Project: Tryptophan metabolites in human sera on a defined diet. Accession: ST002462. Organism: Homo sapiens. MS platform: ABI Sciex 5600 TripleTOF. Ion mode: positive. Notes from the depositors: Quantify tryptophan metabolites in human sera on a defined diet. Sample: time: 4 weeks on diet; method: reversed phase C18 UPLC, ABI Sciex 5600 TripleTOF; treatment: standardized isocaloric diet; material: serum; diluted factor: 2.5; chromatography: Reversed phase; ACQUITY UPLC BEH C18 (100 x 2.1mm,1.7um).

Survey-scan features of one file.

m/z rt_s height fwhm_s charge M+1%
464.432 1129 7.0e1 32 - -
351.330 1132 7.3e2 21 - -
471.403 1132 4.2e2 18 - -
251.229 1132 3.0e2 21 - -
283.297 1132 2.2e2 25 - -
429.294 1132 2.0e2 28 - -
264.271 1132 1.9e2 18 - -
301.179 1132 1.8e2 48 - -
337.208 1132 1.8e2 25 - -
295.186 1132 1.5e2 55 - -
295.262 1132 1.4e2 18 - -
399.359 1132 1.4e2 39 - -
419.404 1132 1.4e2 32 - -
199.117 1132 1.3e2 53 - -
366.186 1132 1.3e2 18 - -
280.268 1132 1.3e2 74 - -
269.169 1132 1.0e2 21 - -
227.225 1132 8.0e1 18 - -
297.314 1134 2.1e2 30 - -
311.183 1134 1.4e2 62 - -
171.118 1134 1.3e2 37 - -
111.127 1134 9.5e1 23 - -
285.310 1134 9.2e1 25 - -
293.170 1134 8.8e1 11 - -
161.150 1134 6.3e1 18 - -
367.381 1136 9.6e2 37 - -
342.236 1136 1.9e2 21 - -
297.277 1136 1.4e2 30 - -
359.193 1136 1.3e2 25 - -
357.847 1136 1.2e2 34 - -
429.371 1136 1.1e2 23 - -
253.209 1136 9.1e1 44 - -
312.363 1136 7.5e1 23 - -
123.092 1136 7.0e1 46 - -
442.358 1139 1.9e2 51 - -
476.437 1139 1.7e2 16 - -
421.806 1139 1.4e2 21 - -
430.428 1139 1.4e2 28 - -
385.228 1139 1.3e2 21 - -
308.247 1139 1.3e2 21 - -
341.345 1139 1.2e2 32 - -
488.421 1139 1.0e2 16 - -
367.220 1139 8.1e1 21 - -
372.145 1139 7.8e1 28 - -
350.338 1141 8.7e2 32 2 41
329.312 1141 2.0e2 9 - -
275.195 1141 1.6e2 46 - -
373.317 1141 1.4e2 32 - -
325.242 1141 1.3e2 16 - -
421.330 1141 1.3e2 16 - -
365.343 1141 1.3e2 21 - -
382.289 1141 1.1e2 18 - -
284.327 1141 8.8e1 41 - -
358.176 1141 8.3e1 14 - -
366.352 1141 8.2e1 9 - -
379.291 1143 1.1e3 16 2 45
362.314 1143 8.9e2 18 2 46
478.390 1143 8.6e2 21 1 31
380.291 1143 7.0e2 14 2 38
341.233 1143 6.1e2 14 - -
256.293 1143 5.6e2 23 - -
445.378 1143 5.5e2 21 1 29
398.812 1143 5.2e2 18 2 72
372.306 1143 4.6e2 14 - -
363.315 1143 3.5e2 16 2 34
381.399 1143 3.5e2 32 1 28
314.285 1143 3.4e2 14 2 33
463.387 1143 3.1e2 21 - -
299.330 1143 3.1e2 34 1 32
397.804 1143 2.9e2 18 2 56
321.292 1143 2.8e2 14 - -
236.193 1143 2.7e2 76 - -
399.820 1143 2.5e2 25 - -
428.348 1143 2.5e2 14 - -
381.291 1143 2.2e2 18 - -
411.820 1143 2.2e2 18 - -
480.756 1143 2.1e2 14 - -
422.818 1143 1.9e2 18 - -
319.232 1143 1.7e2 25 - -
487.418 1143 1.6e2 18 - -
317.262 1143 1.5e2 25 - -
355.155 1143 1.5e2 14 - -
412.830 1143 1.5e2 25 - -
192.169 1143 1.4e2 9 - -
397.382 1143 1.4e2 18 - -
397.419 1143 1.3e2 16 - -
406.431 1143 1.2e2 16 - -
279.301 1143 1.2e2 25 - -
349.331 1143 1.1e2 23 - -
419.295 1143 1.1e2 14 - -
312.189 1143 1.1e2 25 - -
391.837 1143 1.0e2 21 - -
365.184 1143 1.0e2 41 - -
459.399 1143 1.0e2 18 - -
293.209 1143 8.6e1 28 - -
181.104 1143 8.5e1 32 - -
435.404 1143 8.1e1 25 - -
381.326 1143 7.6e1 14 - -
325.202 1143 7.6e1 53 - -
206.113 1143 7.5e1 21 - -
